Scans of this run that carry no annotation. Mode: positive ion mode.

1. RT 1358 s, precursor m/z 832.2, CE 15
BEGIN PEAKS
147.1:13.3
207.0:13.4
221.1:31.5
267.0:15.3
281.0:74.8
282.0:16.7
341.0:18.4
355.1:100.0
356.1:38.4
357.1:12.8
415.0:17.3
475.1:12.1
728.9:11.3
832.2:21.9
END PEAKS

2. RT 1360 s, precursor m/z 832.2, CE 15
BEGIN PEAKS
73.0:11.7
207.0:15.1
221.1:27.4
267.0:15.6
267.0:15.9
281.0:75.9
327.0:17.3
341.0:19.4
355.1:100.0
356.1:28.6
357.1:22.3
415.0:15.6
832.2:22.5
832.2:17.2
END PEAKS

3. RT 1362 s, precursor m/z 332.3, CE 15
BEGIN PEAKS
59.9:3.9
91.1:36.6
107.1:3.3
120.7:3.4
123.0:4.3
138.9:8.4
142.9:3.3
157.0:4.8
165.0:4.5
219.0:4.3
240.3:55.5
241.3:10.3
261.1:6.6
332.3:100.0
END PEAKS

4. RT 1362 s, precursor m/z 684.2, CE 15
BEGIN PEAKS
147.1:25.7
207.0:19.1
221.1:30.2
267.0:32.7
281.0:22.0
325.0:14.1
341.0:100.0
342.0:33.8
343.0:19.4
355.1:37.1
429.1:62.3
430.1:39.8
431.1:18.1
684.2:17.7
END PEAKS

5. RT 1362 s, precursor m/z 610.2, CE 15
BEGIN PEAKS
73.0:15.2
147.1:11.7
221.1:46.2
267.0:52.7
268.0:17.0
281.0:36.3
282.0:12.5
327.0:6.8
355.1:100.0
356.1:35.6
357.1:18.5
384.9:7.4
401.0:15.5
610.2:12.3
END PEAKS

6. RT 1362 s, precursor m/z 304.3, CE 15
BEGIN PEAKS
56.0:6.3
58.1:6.3
91.1:41.0
93.1:7.5
101.3:6.3
135.1:8.3
157.0:7.3
167.8:9.3
207.1:6.3
212.2:29.0
213.2:21.0
287.6:10.7
304.3:100.0
304.3:8.7
END PEAKS

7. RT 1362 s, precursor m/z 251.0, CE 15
BEGIN PEAKS
50.9:20.0
71.3:40.9
122.1:52.0
141.0:24.0
147.0:52.0
155.1:68.0
175.7:45.3
183.1:37.3
183.6:80.0
183.8:64.0
212.1:100.0
232.2:25.3
249.4:50.7
251.1:37.3
END PEAKS

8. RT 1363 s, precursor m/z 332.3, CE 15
BEGIN PEAKS
91.1:34.1
92.1:2.9
138.9:13.8
141.0:3.2
157.0:2.3
165.0:2.5
219.0:2.5
233.0:2.0
240.3:53.2
240.8:2.2
241.3:13.3
261.1:6.9
275.6:3.3
332.3:100.0
END PEAKS

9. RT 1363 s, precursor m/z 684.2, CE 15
BEGIN PEAKS
147.1:14.1
207.0:21.3
208.0:10.1
221.1:37.3
267.0:23.1
281.0:26.0
341.0:100.0
342.0:27.5
355.1:36.9
401.0:9.6
429.1:46.3
430.1:32.5
431.1:19.1
684.2:27.6
END PEAKS

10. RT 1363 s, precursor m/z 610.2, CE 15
BEGIN PEAKS
73.0:9.1
221.1:24.8
222.1:8.8
267.0:64.9
268.0:12.3
281.0:35.8
282.0:9.6
327.0:8.3
355.1:100.0
356.1:28.4
357.1:19.7
401.0:6.0
401.0:11.2
610.2:11.6
END PEAKS

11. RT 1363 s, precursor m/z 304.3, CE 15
BEGIN PEAKS
91.1:8.6
127.0:5.7
127.8:7.9
138.9:7.6
149.1:6.2
151.0:6.9
167.0:7.6
167.6:10.3
174.3:5.5
175.0:10.8
212.2:6.0
213.2:9.8
213.2:8.6
304.3:100.0
END PEAKS

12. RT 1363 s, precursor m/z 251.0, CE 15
BEGIN PEAKS
137.0:24.6
191.1:100.0
247.7:83.6
END PEAKS

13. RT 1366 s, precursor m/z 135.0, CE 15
BEGIN PEAKS
50.1:85.7
58.0:63.5
58.8:95.2
59.9:50.0
79.0:48.4
79.0:47.6
90.5:59.5
94.7:51.6
98.6:51.6
101.6:50.0
109.2:50.0
128.8:58.0
130.1:58.7
135.0:100.0
END PEAKS

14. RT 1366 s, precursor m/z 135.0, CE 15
BEGIN PEAKS
86.8:55.9
87.7:67.7
102.8:100.0
106.3:44.1
109.1:41.2
113.3:88.2
115.0:57.9
117.8:70.6
120.5:82.4
123.9:69.9
131.9:79.4
132.8:58.8
133.1:87.9
END PEAKS

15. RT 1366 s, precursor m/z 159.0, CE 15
BEGIN PEAKS
50.3:60.0
51.5:78.4
71.5:55.0
71.8:100.0
81.7:90.0
87.4:51.7
88.5:60.0
95.1:59.1
108.8:62.5
113.9:55.8
122.0:63.3
140.8:57.5
149.7:52.5
155.2:47.5
END PEAKS

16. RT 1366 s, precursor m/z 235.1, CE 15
BEGIN PEAKS
51.2:28.1
96.4:16.5
115.9:100.0
125.6:17.5
128.5:45.6
142.2:25.2
157.0:18.4
174.5:22.1
190.0:18.4
208.1:25.2
209.1:41.7
220.4:18.4
225.6:24.3
235.1:74.8
END PEAKS

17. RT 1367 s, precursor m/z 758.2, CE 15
BEGIN PEAKS
147.1:16.5
207.0:14.7
221.1:19.6
222.1:11.2
281.0:100.0
282.0:7.9
283.0:14.0
327.0:11.8
341.0:54.5
342.0:19.9
415.0:9.5
503.1:13.3
504.1:8.1
758.2:11.2
END PEAKS

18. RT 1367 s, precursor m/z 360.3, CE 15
BEGIN PEAKS
58.1:3.1
91.1:19.3
91.5:3.9
92.1:5.6
92.1:4.3
95.1:2.7
106.1:3.2
109.1:4.3
205.8:6.5
268.3:15.0
268.3:24.4
269.3:15.7
352.1:3.7
360.3:100.0
END PEAKS

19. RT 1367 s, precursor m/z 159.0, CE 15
BEGIN PEAKS
53.8:62.3
65.4:100.0
70.6:35.8
129.0:56.6
141.0:49.0
159.0:73.6
END PEAKS

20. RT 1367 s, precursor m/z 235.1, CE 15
BEGIN PEAKS
66.7:52.8
72.7:23.3
79.2:23.3
117.0:36.7
133.9:60.0
135.9:100.0
139.0:40.0
140.9:70.0
146.0:51.7
153.7:30.0
159.0:25.0
228.5:25.0
END PEAKS

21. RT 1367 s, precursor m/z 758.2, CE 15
BEGIN PEAKS
147.1:37.6
207.0:25.1
221.1:38.5
281.0:100.0
282.0:37.0
282.0:20.3
327.0:26.6
341.0:79.9
342.0:18.4
355.1:35.4
415.0:21.6
429.1:20.7
430.1:17.2
758.2:43.8
END PEAKS

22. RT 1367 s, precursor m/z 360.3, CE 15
BEGIN PEAKS
53.9:3.2
58.1:3.2
91.1:35.3
91.3:3.2
165.9:4.5
218.6:4.3
268.3:24.8
268.3:57.1
269.3:34.5
279.1:9.2
328.0:10.0
328.9:4.3
360.3:61.9
360.4:100.0
END PEAKS

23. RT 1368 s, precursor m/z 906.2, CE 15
BEGIN PEAKS
147.1:33.6
207.0:26.5
221.1:63.5
267.0:22.6
281.0:68.1
325.0:22.3
341.0:25.5
341.0:37.5
355.1:100.0
356.1:47.5
415.0:19.3
429.1:87.5
430.1:26.1
906.2:19.4
END PEAKS

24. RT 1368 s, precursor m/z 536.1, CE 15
BEGIN PEAKS
147.1:28.6
207.0:9.9
265.0:5.5
265.0:5.3
266.0:7.0
281.0:100.0
282.0:24.3
283.0:12.0
310.4:6.3
327.0:18.0
341.0:4.8
399.7:4.9
416.0:7.6
445.0:4.9
END PEAKS

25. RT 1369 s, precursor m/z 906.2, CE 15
BEGIN PEAKS
207.0:29.3
221.1:64.9
267.0:20.6
281.0:59.7
341.0:100.0
342.0:21.4
355.1:26.0
355.1:71.6
356.1:15.8
415.0:18.9
429.1:51.3
430.1:21.7
906.2:38.7
906.2:33.8
END PEAKS

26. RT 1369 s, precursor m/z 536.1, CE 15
BEGIN PEAKS
73.0:14.0
147.1:27.5
148.1:5.0
207.0:5.3
221.1:6.5
223.1:5.8
265.0:14.1
281.0:100.0
282.0:15.9
327.0:16.5
328.0:10.1
341.0:14.2
417.0:6.4
446.2:5.5
END PEAKS

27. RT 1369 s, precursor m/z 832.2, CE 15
BEGIN PEAKS
144.1:18.2
147.1:24.6
207.0:26.5
221.1:58.7
222.1:16.4
267.0:41.2
281.0:93.8
282.0:38.0
341.0:39.0
355.1:100.0
356.1:41.9
357.1:21.0
580.4:17.9
832.2:30.2
END PEAKS

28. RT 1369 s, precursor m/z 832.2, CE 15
BEGIN PEAKS
73.0:13.5
147.1:29.6
207.0:21.3
207.0:15.1
221.1:93.8
267.0:29.2
281.0:33.6
281.0:81.5
341.0:13.5
355.1:100.0
356.1:40.2
357.1:24.3
415.0:15.8
832.2:69.7
END PEAKS

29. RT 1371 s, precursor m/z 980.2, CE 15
BEGIN PEAKS
147.1:27.0
207.0:33.5
221.1:100.0
281.0:52.5
282.0:33.1
283.0:23.5
295.1:24.5
341.0:74.2
342.0:28.5
355.1:83.0
356.1:24.2
429.1:39.5
980.2:23.5
980.2:27.1
END PEAKS

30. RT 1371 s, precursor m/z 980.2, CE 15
BEGIN PEAKS
207.0:35.8
221.1:47.3
281.0:40.7
281.0:100.0
341.0:33.9
341.0:50.4
342.0:46.1
355.0:27.5
355.1:47.1
429.1:86.3
430.1:45.1
503.1:28.1
910.4:21.7
980.2:22.2
END PEAKS

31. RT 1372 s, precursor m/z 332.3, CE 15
BEGIN PEAKS
63.1:3.8
74.1:3.7
91.1:26.3
163.0:3.7
165.0:5.7
170.3:3.7
191.0:3.9
201.0:3.9
204.2:3.4
219.0:10.1
240.3:53.3
241.3:9.3
311.0:4.5
332.3:100.0
END PEAKS

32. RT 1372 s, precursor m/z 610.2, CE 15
BEGIN PEAKS
73.0:11.8
147.1:17.6
221.1:39.5
267.0:78.3
281.0:25.7
281.0:17.2
283.0:8.7
355.1:100.0
356.1:38.1
357.1:11.4
401.0:11.0
401.0:25.4
403.0:9.8
610.2:12.9
END PEAKS

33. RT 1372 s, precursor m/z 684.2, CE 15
BEGIN PEAKS
73.0:19.7
207.0:32.7
221.1:56.1
267.0:18.5
281.0:17.9
325.0:20.3
341.0:100.0
342.0:23.5
343.0:26.5
355.1:20.0
429.1:64.9
430.1:19.7
431.1:19.1
684.2:22.6
END PEAKS

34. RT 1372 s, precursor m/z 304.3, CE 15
BEGIN PEAKS
91.1:4.7
92.1:19.7
108.1:6.9
142.5:10.8
157.0:5.4
170.9:10.8
201.1:5.0
212.2:25.9
212.2:41.7
213.2:6.1
213.5:5.3
225.7:8.3
304.3:100.0
304.6:6.4
END PEAKS

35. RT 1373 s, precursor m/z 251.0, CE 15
BEGIN PEAKS
79.0:50.0
124.9:73.5
138.9:100.0
140.0:52.9
143.4:67.6
156.1:67.6
166.8:85.3
235.1:73.5
END PEAKS

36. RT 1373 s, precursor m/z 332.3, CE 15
BEGIN PEAKS
91.1:24.7
91.2:2.8
92.1:2.6
92.1:2.6
123.0:2.5
138.9:12.8
157.0:3.1
165.0:3.9
201.0:2.4
219.0:5.5
240.3:45.7
241.3:7.1
261.1:3.2
332.3:100.0
END PEAKS

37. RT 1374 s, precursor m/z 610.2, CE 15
BEGIN PEAKS
73.0:8.4
147.1:17.6
221.1:21.7
267.0:74.2
268.0:18.5
269.0:11.1
281.0:30.7
355.1:100.0
356.1:42.5
357.1:15.6
357.1:7.7
401.0:31.6
402.0:7.4
610.2:16.3
END PEAKS

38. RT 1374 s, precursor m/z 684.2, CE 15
BEGIN PEAKS
147.1:23.3
207.0:43.6
221.1:36.5
267.0:25.7
281.0:29.1
341.0:100.0
342.0:34.3
343.0:19.7
355.1:50.6
356.1:13.8
429.1:52.3
430.1:26.6
431.1:14.5
684.2:17.1
END PEAKS

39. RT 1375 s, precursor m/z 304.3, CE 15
BEGIN PEAKS
71.1:12.2
74.1:19.3
91.1:78.4
91.2:18.8
126.4:9.7
139.0:7.7
144.4:8.1
159.1:24.9
184.3:19.8
212.2:12.5
212.2:10.5
213.2:9.7
266.0:19.3
304.3:100.0
END PEAKS

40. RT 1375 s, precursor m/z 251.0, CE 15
BEGIN PEAKS
86.9:40.0
107.5:44.5
124.1:51.4
138.9:100.0
END PEAKS

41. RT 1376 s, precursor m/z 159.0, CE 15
BEGIN PEAKS
51.1:46.5
53.8:47.9
53.9:45.7
60.5:50.0
61.6:46.4
62.1:43.7
65.2:100.0
67.3:53.5
78.8:50.7
88.8:44.5
89.4:51.4
91.7:81.2
126.4:47.9
146.8:50.7
END PEAKS

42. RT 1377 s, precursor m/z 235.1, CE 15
BEGIN PEAKS
70.1:42.8
91.5:60.3
93.6:42.8
111.8:54.0
136.5:36.5
138.9:100.0
143.2:66.7
153.7:61.9
157.0:34.8
170.3:34.9
183.7:36.5
192.0:57.1
218.1:33.3
228.0:34.9
END PEAKS

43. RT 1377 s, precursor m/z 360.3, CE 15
BEGIN PEAKS
70.3:2.8
91.1:11.9
109.8:3.3
141.4:3.4
148.4:4.0
160.3:2.1
231.1:2.9
242.7:3.6
268.3:11.7
268.3:46.9
269.3:6.9
297.1:2.0
300.1:2.8
360.3:100.0
END PEAKS

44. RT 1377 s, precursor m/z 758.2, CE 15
BEGIN PEAKS
147.1:34.8
207.0:21.0
221.1:29.7
281.0:100.0
282.0:27.6
283.0:11.3
327.0:25.0
341.0:35.8
342.0:22.2
355.1:16.1
415.0:19.8
429.1:15.9
504.1:16.5
758.2:26.9
END PEAKS

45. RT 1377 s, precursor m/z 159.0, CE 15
BEGIN PEAKS
103.0:100.0
117.1:60.0
END PEAKS

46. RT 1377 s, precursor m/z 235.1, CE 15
BEGIN PEAKS
81.0:26.8
116.0:51.8
123.0:46.4
130.0:44.7
131.1:26.8
150.1:80.4
191.0:51.8
194.1:30.3
207.0:41.1
221.2:58.9
235.1:100.0
END PEAKS

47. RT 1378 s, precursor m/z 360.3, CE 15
BEGIN PEAKS
91.1:2.7
112.0:2.6
152.1:4.4
175.9:1.6
223.0:1.6
228.5:2.5
241.8:1.7
268.3:33.7
269.3:3.8
285.0:7.3
342.0:2.1
360.2:2.8
360.4:100.0
360.6:2.0
END PEAKS

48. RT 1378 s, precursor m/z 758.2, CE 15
BEGIN PEAKS
147.1:28.3
207.0:19.8
221.1:37.3
281.0:100.0
282.0:22.8
283.0:12.7
327.0:12.5
341.0:39.8
342.0:16.7
355.1:12.6
415.0:11.9
429.1:14.4
503.1:11.6
758.2:13.8
END PEAKS

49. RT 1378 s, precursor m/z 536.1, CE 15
BEGIN PEAKS
63.4:9.6
147.1:35.4
207.0:11.5
221.1:9.0
249.0:15.7
265.0:16.9
281.0:100.0
282.0:18.7
283.0:21.7
327.0:24.4
334.8:9.0
384.9:9.7
415.0:19.3
503.1:8.9
END PEAKS

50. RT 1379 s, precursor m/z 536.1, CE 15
BEGIN PEAKS
147.1:20.1
147.1:13.7
149.0:12.3
221.1:28.1
251.0:12.9
265.0:9.9
281.0:100.0
282.0:34.4
282.0:12.1
283.0:24.1
327.0:30.5
341.0:11.9
415.0:15.2
530.8:9.9
END PEAKS

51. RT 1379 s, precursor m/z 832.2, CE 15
BEGIN PEAKS
73.0:16.6
150.0:18.8
221.1:42.1
222.1:20.7
267.0:22.5
281.0:70.6
282.0:24.8
341.0:34.0
355.1:100.0
356.1:41.1
357.1:26.8
401.0:19.0
429.1:16.8
832.2:17.2
END PEAKS

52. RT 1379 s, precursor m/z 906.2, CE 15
BEGIN PEAKS
147.1:30.5
207.0:33.1
221.1:62.5
221.1:27.9
267.0:37.9
281.0:79.5
341.0:37.5
341.0:64.4
342.0:35.7
355.1:100.0
356.1:25.7
429.1:82.0
430.1:35.8
906.2:60.8
END PEAKS

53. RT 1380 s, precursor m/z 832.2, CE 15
BEGIN PEAKS
147.1:23.4
207.0:31.8
221.1:45.5
222.1:20.3
222.1:19.1
267.0:49.9
281.0:100.0
327.0:22.1
341.0:42.5
342.0:19.9
355.1:96.8
356.1:58.3
357.1:23.3
401.0:22.2
END PEAKS

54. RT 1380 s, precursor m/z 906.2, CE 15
BEGIN PEAKS
73.0:23.5
147.1:19.5
207.0:24.7
221.1:52.6
267.0:20.1
281.0:73.6
341.0:48.7
343.0:21.3
355.1:100.0
356.1:19.3
429.1:96.5
430.1:33.7
431.1:17.1
906.2:46.3
END PEAKS

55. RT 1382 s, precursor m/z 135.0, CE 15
BEGIN PEAKS
50.5:48.1
53.0:54.4
55.8:43.6
58.4:51.3
67.7:39.1
71.1:44.0
76.5:50.6
80.8:59.0
92.3:40.4
96.0:48.1
104.7:42.9
107.9:100.0
114.5:70.5
122.2:42.3
END PEAKS

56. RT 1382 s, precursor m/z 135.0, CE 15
BEGIN PEAKS
72.3:44.1
73.7:50.0
87.3:100.0
87.7:82.4
89.7:61.8
115.6:51.5
END PEAKS

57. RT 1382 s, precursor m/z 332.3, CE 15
BEGIN PEAKS
61.6:3.3
79.1:4.8
91.1:34.4
102.5:3.1
139.0:9.7
165.0:4.8
209.2:4.3
240.3:50.1
241.3:8.9
283.6:3.1
285.3:3.9
317.8:5.5
330.7:3.3
332.3:100.0
END PEAKS

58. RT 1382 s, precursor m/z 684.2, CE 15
BEGIN PEAKS
147.1:26.5
207.0:55.8
221.1:31.0
267.0:26.7
281.0:20.6
325.0:18.8
341.0:100.0
342.0:32.2
355.1:47.8
401.0:18.2
429.1:21.2
429.1:43.1
430.1:32.7
684.2:24.9
END PEAKS

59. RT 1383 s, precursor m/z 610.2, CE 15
BEGIN PEAKS
73.0:16.3
147.1:16.0
221.1:45.0
251.0:13.3
267.0:82.8
268.0:19.8
269.0:13.7
281.0:53.5
282.0:18.4
355.1:100.0
356.1:28.8
357.1:25.5
401.0:14.9
610.2:13.8
END PEAKS

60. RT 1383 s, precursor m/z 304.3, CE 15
BEGIN PEAKS
59.8:6.0
63.5:6.2
66.0:7.1
72.1:8.5
91.1:37.3
102.0:8.2
138.9:22.5
141.0:6.0
157.0:7.9
196.7:6.3
211.5:6.3
212.2:24.4
227.4:6.3
304.3:100.0
END PEAKS

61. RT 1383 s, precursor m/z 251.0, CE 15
BEGIN PEAKS
112.1:35.8
124.4:73.6
134.9:37.0
158.1:32.1
239.8:100.0
241.7:49.0
251.0:37.7
END PEAKS

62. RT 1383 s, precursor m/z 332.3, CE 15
BEGIN PEAKS
91.1:25.2
92.1:2.4
92.2:2.6
123.0:1.9
138.9:6.8
145.6:1.8
163.0:1.9
165.0:2.6
201.0:2.1
219.0:2.9
240.3:56.7
241.3:5.2
261.1:2.8
332.3:100.0
END PEAKS

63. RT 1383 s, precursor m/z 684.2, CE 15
BEGIN PEAKS
73.0:15.1
147.1:18.2
207.0:26.6
221.1:31.9
267.0:30.3
281.0:20.8
325.0:18.0
341.0:100.0
342.0:22.4
343.0:25.4
355.1:23.9
401.0:20.0
429.1:43.6
430.1:18.1
END PEAKS

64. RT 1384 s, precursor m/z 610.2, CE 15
BEGIN PEAKS
73.0:16.3
147.1:21.0
221.1:48.8
267.0:51.1
268.0:21.2
269.0:7.1
281.0:42.7
282.0:19.1
327.0:17.2
355.1:100.0
356.1:39.1
357.1:17.6
401.0:15.7
610.1:8.2
END PEAKS

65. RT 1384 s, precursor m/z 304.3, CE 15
BEGIN PEAKS
65.0:31.2
72.5:43.3
91.1:84.0
98.1:31.2
121.1:26.8
138.9:32.0
158.0:44.2
185.0:25.0
192.1:27.7
212.2:66.4
213.2:80.5
249.0:23.4
304.3:100.0
304.3:51.5
END PEAKS

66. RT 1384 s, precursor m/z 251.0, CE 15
BEGIN PEAKS
57.1:23.2
113.1:18.3
119.2:25.2
155.0:33.9
159.0:19.5
178.1:41.5
195.0:100.0
202.1:18.3
END PEAKS

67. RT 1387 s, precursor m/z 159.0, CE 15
BEGIN PEAKS
51.5:49.5
63.5:62.2
64.5:46.9
69.7:55.0
71.2:46.9
72.2:62.2
74.6:100.0
77.8:99.1
84.5:66.7
85.3:50.4
101.5:59.5
131.5:59.5
140.5:52.3
144.7:47.8
END PEAKS

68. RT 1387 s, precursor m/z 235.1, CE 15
BEGIN PEAKS
72.4:27.4
105.0:26.0
107.5:42.2
111.7:49.3
121.9:30.2
138.9:25.6
139.0:48.3
140.1:26.9
150.7:23.3
208.0:30.2
208.7:100.0
217.8:76.7
229.3:38.4
235.1:79.4
END PEAKS

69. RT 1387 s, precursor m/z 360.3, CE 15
BEGIN PEAKS
91.1:15.1
105.0:3.4
200.3:2.6
207.0:4.1
243.5:4.7
246.5:2.9
267.6:3.5
268.3:17.6
268.3:15.2
269.3:6.8
273.8:3.6
305.2:5.1
338.8:5.0
360.3:100.0
END PEAKS

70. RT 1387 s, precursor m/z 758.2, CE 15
BEGIN PEAKS
147.1:22.8
221.1:22.1
237.3:10.7
267.0:15.4
281.0:100.0
282.0:32.3
327.0:11.1
341.0:41.2
355.1:12.1
356.1:8.3
415.0:19.0
429.1:19.0
503.1:8.2
758.2:30.3
END PEAKS

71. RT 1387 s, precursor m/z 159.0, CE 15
BEGIN PEAKS
87.0:19.4
87.1:44.5
113.0:45.4
134.2:100.0
135.3:54.2
157.1:40.3
END PEAKS

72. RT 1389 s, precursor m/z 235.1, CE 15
BEGIN PEAKS
52.3:34.7
89.0:58.3
138.9:80.0
157.0:40.0
193.0:32.3
235.1:100.0
END PEAKS

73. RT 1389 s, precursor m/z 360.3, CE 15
BEGIN PEAKS
66.4:3.8
91.1:12.5
186.4:3.5
237.2:3.0
261.4:4.2
268.3:91.4
268.9:4.8
269.3:4.2
269.3:5.9
279.1:3.8
294.1:8.6
327.0:3.0
360.3:100.0
360.6:3.3
END PEAKS

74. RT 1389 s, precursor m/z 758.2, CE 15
BEGIN PEAKS
73.0:15.8
147.1:18.1
207.0:28.7
221.1:16.4
281.0:100.0
282.0:40.9
327.0:21.8
341.0:54.6
342.0:28.1
355.1:20.9
415.0:19.6
429.1:25.1
503.1:22.6
758.2:27.5
END PEAKS

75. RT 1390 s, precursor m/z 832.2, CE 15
BEGIN PEAKS
147.1:15.9
207.0:28.1
221.1:29.4
221.1:29.9
267.0:16.4
281.0:65.4
282.0:17.3
341.0:20.0
355.1:100.0
356.1:13.4
356.1:19.1
357.1:16.1
554.7:16.1
832.2:11.1
END PEAKS

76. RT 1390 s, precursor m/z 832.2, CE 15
BEGIN PEAKS
147.1:12.1
148.1:11.4
207.0:20.2
221.1:41.4
267.0:31.2
281.0:61.1
282.0:26.9
283.0:16.1
341.0:23.7
355.1:100.0
356.1:37.4
401.0:8.7
415.0:11.0
832.2:28.1
END PEAKS

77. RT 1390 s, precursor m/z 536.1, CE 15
BEGIN PEAKS
59.7:11.3
147.1:31.5
148.1:13.3
206.3:12.1
207.0:13.1
222.2:12.3
281.0:100.0
281.0:28.0
282.0:27.7
300.8:13.3
327.0:16.8
329.0:13.6
341.0:19.6
415.0:19.4
END PEAKS

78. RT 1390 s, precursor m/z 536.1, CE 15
BEGIN PEAKS
147.1:32.4
148.1:6.0
207.0:13.0
225.7:6.5
249.0:13.0
265.0:11.5
281.0:100.0
282.0:16.2
284.0:9.0
341.0:13.7
415.0:10.1
462.8:8.3
504.1:10.6
518.2:6.2
END PEAKS

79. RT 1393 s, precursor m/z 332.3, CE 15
BEGIN PEAKS
91.1:18.4
98.8:3.5
123.0:3.3
138.9:3.8
139.0:7.0
140.9:2.8
191.0:3.5
221.0:3.4
240.3:50.1
241.3:23.4
248.5:2.6
270.0:4.5
314.5:3.7
332.3:100.0
END PEAKS

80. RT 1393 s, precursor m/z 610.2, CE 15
BEGIN PEAKS
73.0:13.5
147.1:16.3
221.1:46.6
265.0:14.1
267.0:70.7
268.0:14.9
281.0:53.6
282.0:13.1
355.1:100.0
356.1:41.0
357.1:34.8
401.0:18.4
403.0:12.2
610.2:16.6
END PEAKS

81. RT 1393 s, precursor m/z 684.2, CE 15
BEGIN PEAKS
73.0:14.0
147.1:19.4
207.0:34.5
221.1:29.9
267.0:36.4
281.0:32.2
325.0:11.5
341.0:100.0
342.0:41.4
343.0:23.4
355.1:25.5
429.1:63.6
430.1:28.6
684.2:24.3
END PEAKS

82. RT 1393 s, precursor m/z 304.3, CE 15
BEGIN PEAKS
83.3:7.4
91.1:34.1
92.1:26.3
92.3:16.1
138.9:7.8
157.0:36.4
180.9:19.1
195.0:17.8
212.2:100.0
213.2:21.3
267.0:9.5
275.8:12.6
304.3:69.0
304.4:11.7
END PEAKS

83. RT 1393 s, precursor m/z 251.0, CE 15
BEGIN PEAKS
123.0:88.0
141.2:80.0
247.2:100.0
END PEAKS

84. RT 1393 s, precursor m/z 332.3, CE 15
BEGIN PEAKS
91.1:23.0
92.1:2.7
123.0:2.2
138.9:8.8
141.0:3.2
159.0:2.3
164.1:3.3
165.0:3.3
203.0:2.9
240.3:42.8
241.3:6.0
241.3:13.4
261.1:3.5
332.3:100.0
END PEAKS

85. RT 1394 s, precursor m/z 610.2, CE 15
BEGIN PEAKS
73.0:11.6
147.1:23.2
221.1:41.3
251.0:9.4
267.0:48.8
268.0:25.7
281.0:40.3
282.0:25.5
355.1:100.0
356.1:45.1
357.0:10.0
357.1:12.4
401.0:19.3
610.2:19.5
END PEAKS

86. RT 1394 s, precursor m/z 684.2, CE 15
BEGIN PEAKS
147.1:23.4
207.0:45.0
221.1:49.8
267.0:31.9
281.0:22.3
325.0:14.6
341.0:100.0
342.0:40.9
343.0:18.6
355.1:39.1
356.1:15.9
429.1:59.4
430.1:27.5
431.1:25.4
END PEAKS

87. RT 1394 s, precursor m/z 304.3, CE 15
BEGIN PEAKS
65.9:12.2
80.0:6.2
91.1:30.2
151.1:8.7
159.0:10.4
191.0:6.3
212.2:100.0
213.2:13.8
213.6:8.7
214.2:8.0
220.0:5.9
225.2:11.1
304.3:57.5
304.3:54.9
END PEAKS

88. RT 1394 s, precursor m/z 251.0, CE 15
BEGIN PEAKS
131.5:41.8
138.9:62.8
166.9:48.8
184.6:100.0
238.1:41.8
END PEAKS

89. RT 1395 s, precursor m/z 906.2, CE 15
BEGIN PEAKS
221.1:35.1
267.0:28.7
281.0:59.2
282.0:18.6
327.0:26.0
341.0:74.0
355.1:36.8
355.1:39.4
356.1:25.1
425.5:17.9
429.1:100.0
430.1:32.1
431.1:22.4
906.2:42.3
END PEAKS

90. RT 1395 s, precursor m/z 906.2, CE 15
BEGIN PEAKS
73.0:25.5
207.0:29.3
221.1:74.9
267.0:20.3
281.0:33.2
341.0:100.0
355.1:89.6
356.1:19.4
366.6:19.2
426.4:22.1
429.1:78.6
489.0:19.1
906.2:19.6
906.2:20.2
END PEAKS

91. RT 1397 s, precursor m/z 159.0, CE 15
BEGIN PEAKS
51.4:62.8
58.6:56.6
66.6:99.1
74.6:100.0
91.9:68.1
92.0:63.7
96.1:67.2
98.8:66.4
107.5:57.5
107.7:54.0
107.9:52.2
125.3:70.8
131.5:90.2
155.5:57.5
END PEAKS

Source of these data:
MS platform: Waters SYNAPT G2-S
